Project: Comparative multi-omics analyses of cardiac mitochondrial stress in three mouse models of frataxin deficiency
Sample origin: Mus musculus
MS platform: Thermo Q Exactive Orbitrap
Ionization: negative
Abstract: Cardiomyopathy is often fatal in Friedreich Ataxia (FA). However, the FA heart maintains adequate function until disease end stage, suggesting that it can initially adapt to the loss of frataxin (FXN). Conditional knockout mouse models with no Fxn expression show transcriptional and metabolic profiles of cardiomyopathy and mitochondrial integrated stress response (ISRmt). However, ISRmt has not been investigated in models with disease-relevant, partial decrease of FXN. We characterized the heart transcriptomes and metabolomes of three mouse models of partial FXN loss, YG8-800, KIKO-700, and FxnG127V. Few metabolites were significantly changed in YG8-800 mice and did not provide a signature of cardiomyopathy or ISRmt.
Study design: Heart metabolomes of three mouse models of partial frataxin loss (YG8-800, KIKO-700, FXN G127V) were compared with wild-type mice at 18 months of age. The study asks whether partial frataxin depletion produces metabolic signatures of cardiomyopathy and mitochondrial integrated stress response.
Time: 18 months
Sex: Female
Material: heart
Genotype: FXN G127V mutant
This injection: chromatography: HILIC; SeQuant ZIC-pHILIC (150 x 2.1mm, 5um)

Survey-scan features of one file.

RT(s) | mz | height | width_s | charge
664 | 77.015 | 8.1e4 | 10 | -
664 | 556.093 | 7.3e4 | 11 | -
664 | 73.793 | 6.4e4 | 11 | -
664 | 86.025 | 5.3e4 | 421 | -
664 | 227.202 | 3.0e4 | 13 | -
664 | 128.010 | 2.5e4 | 131 | -
664 | 169.025 | 2.0e4 | 6 | -
664 | 166.062 | 1.8e4 | 10 | -
665 | 542.114 | 5.3e4 | 17 | -
665 | 78.957 | 5.0e4 | 13 | -
665 | 272.045 | 4.0e4 | 12 | -
665 | 200.056 | 1.9e4 | 11 | -
666 | 445.981 | 1.2e5 | 12 | -
666 | 86.516 | 1.1e5 | 15 | -
666 | 696.126 | 3.9e4 | 11 | -
666 | 89.002 | 1.9e4 | 11 | -
668 | 218.035 | 1.1e5 | 12 | -
668 | 158.046 | 7.2e4 | 117 | -
668 | 220.032 | 4.3e4 | 10 | -
668 | 185.118 | 2.2e4 | 32 | -
669 | 876.184 | 7.6e4 | 10 | 1
669 | 202.026 | 4.2e4 | 23 | -
669 | 154.025 | 2.9e4 | 5 | -
669 | 146.013 | 2.5e4 | 21 | -
670 | 130.042 | 5.6e4 | 418 | -
670 | 157.062 | 3.3e4 | 38 | -
670 | 114.030 | 2.6e4 | 20 | -
670 | 980.184 | 2.3e4 | 6 | -
670 | 122.985 | 2.3e4 | 10 | -
671 | 401.130 | 5.7e4 | 15 | -
671 | 215.067 | 4.1e4 | 13 | -
671 | 127.999 | 3.9e4 | 11 | -
671 | 249.055 | 3.7e4 | 15 | -
671 | 504.045 | 3.7e4 | 13 | -
671 | 356.104 | 2.8e4 | 12 | -
671 | 160.040 | 2.3e4 | 83 | -
671 | 253.093 | 1.8e4 | 22 | -
671 | 83.014 | 1.7e4 | 11 | -
672 | 341.109 | 8.4e4 | 20 | -
672 | 332.045 | 8.1e4 | 16 | -
672 | 377.113 | 7.5e4 | 13 | -
672 | 386.002 | 2.9e4 | 10 | -
672 | 388.001 | 2.8e4 | 9 | -
672 | 169.050 | 2.5e4 | 20 | -
672 | 429.063 | 2.1e4 | 12 | -
672 | 205.035 | 2.1e4 | 17 | -
672 | 241.217 | 1.7e4 | 12 | -
674 | 228.064 | 6.6e4 | 13 | -
674 | 150.991 | 4.9e4 | 119 | -
674 | 72.574 | 4.2e4 | 9 | -
674 | 671.156 | 4.1e4 | 7 | -
674 | 836.205 | 3.7e4 | 9 | -
674 | 263.035 | 3.6e4 | 78 | -
674 | 264.036 | 3.3e4 | 16 | -
674 | 145.041 | 2.1e4 | 20 | -
674 | 297.022 | 2.0e4 | 7 | -
674 | 72.573 | 1.9e4 | 10 | -
675 | 128.030 | 3.7e4 | 12 | -
675 | 94.981 | 3.5e4 | 88 | -
675 | 233.030 | 2.5e4 | 90 | -
675 | 181.091 | 2.3e4 | 12 | -
675 | 193.062 | 1.5e4 | 10 | -
675 | 218.103 | 1.4e4 | 11 | -
676 | 203.023 | 5.5e4 | 89 | -
676 | 127.999 | 5.0e4 | 18 | -
676 | 221.067 | 4.5e4 | 67 | -
676 | 144.038 | 1.9e4 | 26 | -
676 | 171.030 | 1.7e4 | 7 | -
676 | 342.112 | 1.4e4 | 12 | -
677 | 272.089 | 7.5e4 | 16 | -
677 | 593.144 | 7.2e4 | 10 | 1
677 | 489.143 | 4.8e4 | 12 | -
677 | 76.521 | 3.8e4 | 14 | -
677 | 150.042 | 2.5e4 | 5 | -
677 | 404.043 | 2.4e4 | 5 | -
677 | 960.222 | 2.4e4 | 10 | -
677 | 109.000 | 2.1e4 | 17 | -
677 | 388.067 | 1.8e4 | 5 | -
679 | 321.087 | 4.5e4 | 20 | -
679 | 982.203 | 3.4e4 | 7 | -
679 | 149.988 | 3.4e4 | 12 | -
679 | 796.225 | 2.4e4 | 5 | -
679 | 318.076 | 2.3e4 | 7 | -
679 | 187.072 | 1.8e4 | 5 | -
679 | 127.076 | 1.7e4 | 46 | -
679 | 118.005 | 1.7e4 | 14 | -
680 | 498.103 | 5.3e4 | 12 | -
680 | 356.059 | 5.2e4 | 15 | -
680 | 150.001 | 4.6e4 | 30 | -
680 | 243.098 | 3.5e4 | 17 | -
680 | 125.900 | 3.2e4 | 18 | -
680 | 403.060 | 2.5e4 | 10 | -
680 | 239.140 | 2.2e4 | 16 | -
680 | 187.061 | 1.9e4 | 11 | -
680 | 129.970 | 1.7e4 | 20 | -
680 | 132.982 | 1.6e4 | 7 | -
681 | 406.001 | 4.2e4 | 11 | -
681 | 116.934 | 3.6e4 | 20 | -
681 | 149.989 | 3.0e4 | 14 | -
681 | 631.177 | 3.0e4 | 7 | -
